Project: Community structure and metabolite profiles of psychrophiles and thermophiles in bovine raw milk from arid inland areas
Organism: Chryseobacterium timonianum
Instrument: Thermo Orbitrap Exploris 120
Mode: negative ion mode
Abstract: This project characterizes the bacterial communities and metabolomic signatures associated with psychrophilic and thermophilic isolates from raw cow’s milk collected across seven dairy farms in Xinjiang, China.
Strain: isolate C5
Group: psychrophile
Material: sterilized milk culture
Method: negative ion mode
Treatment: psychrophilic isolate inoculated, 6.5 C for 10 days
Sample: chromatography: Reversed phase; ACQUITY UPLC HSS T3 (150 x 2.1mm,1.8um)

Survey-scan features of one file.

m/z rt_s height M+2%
241.0570 435 2.1e6 -
225.0257 435 7.3e5 -
661.5100 435 2.5e5 -
674.5096 435 1.2e6 20
224.0277 435 9.4e5 -
171.1031 435 4.6e5 -
149.0099 435 3.4e5 -
116.9243 435 2.9e5 -
588.4686 436 1.1e6 -
351.2036 436 3.0e6 8
305.1982 436 9.4e5 -
453.2293 436 4.0e5 -
363.2036 436 6.4e6 7
317.1982 436 1.3e6 -
355.2286 436 8.0e5 -
353.1747 436 4.7e5 -
655.1615 437 1.3e6 46
440.2170 437 1.1e6 -
401.2343 437 4.3e5 -
845.4752 437 3.4e5 -
618.4792 437 1.6e6 -
575.4367 437 6.9e5 -
765.4820 437 5.1e5 -
425.2344 437 1.7e6 -
435.1823 437 7.9e5 -
447.3517 437 3.5e5 -
315.0760 437 2.5e5 -
297.2443 438 4.0e5 -
313.0793 438 1.6e6 -
564.3459 438 7.5e5 -
118.9272 438 1.9e6 -
100.9339 438 9.1e5 -
654.4806 438 3.2e5 -
751.5436 438 3.1e5 -
673.5637 438 3.0e5 -
227.2022 439 2.9e6 -
559.4782 439 2.2e6 10
551.3426 439 1.0e6 -
323.1905 439 4.6e5 -
501.3602 439 4.4e5 -
761.3034 439 4.0e5 -
555.2801 439 4.0e5 -
979.6936 439 3.8e5 -
931.7067 439 3.5e5 -
455.3541 439 6.6e6 6
661.3767 439 1.2e6 19
787.6300 439 1.6e6 18
791.5010 439 6.3e5 -
901.7124 439 2.6e5 -
725.3825 440 3.0e5 -
781.4448 440 3.0e5 -
116.9289 440 6.6e7 -
519.4104 441 3.0e6 7
658.5106 441 2.9e5 -
393.2081 441 2.2e6 -
299.2600 442 3.0e5 -
467.3178 442 5.6e5 -
439.2136 442 1.2e7 5
116.9234 442 5.1e5 -
709.5146 442 2.8e5 -
118.9330 442 6.1e5 -
116.9333 442 4.7e5 -
632.4951 443 7.8e5 -
817.5168 443 4.9e5 -
646.5107 443 3.1e5 -
414.3238 443 2.8e5 -
467.2154 444 1.2e6 -
602.4845 444 1.0e6 -
603.1631 444 3.4e5 -
407.1873 444 1.1e6 -
605.4084 444 9.9e5 -
644.4951 444 7.6e5 -
655.4234 444 2.7e5 -
681.2985 444 2.7e6 9
118.9272 444 2.1e6 -
753.2290 444 1.0e6 19
327.2915 444 3.7e5 -
671.2692 444 3.1e5 -
551.3426 445 1.1e6 -
979.6955 445 4.0e5 -
557.4259 445 2.6e5 -
555.2794 446 3.3e5 -
117.9290 446 7.9e6 -
455.3541 446 4.7e6 6
118.9272 446 1.9e6 -
787.6300 446 1.5e6 22
501.3600 446 6.9e5 -
656.4949 446 5.8e5 -
980.6959 446 3.1e5 -
537.1345 446 2.9e5 -
672.5264 446 2.8e5 -
339.2335 446 1.7e8 3
461.3679 446 2.0e6 -
575.4368 446 1.5e6 -
163.1132 446 8.2e5 -
683.5062 446 4.0e5 -
587.4371 446 3.2e5 -
163.1084 446 3.0e5 -
499.3441 446 2.5e5 -
253.2179 447 2.7e6 -
559.4419 448 1.5e6 -
585.4940 448 1.3e6 -
603.4319 448 3.4e5 -
699.5810 448 2.7e5 -
659.5678 448 3.2e5 -
118.9330 448 6.5e5 -
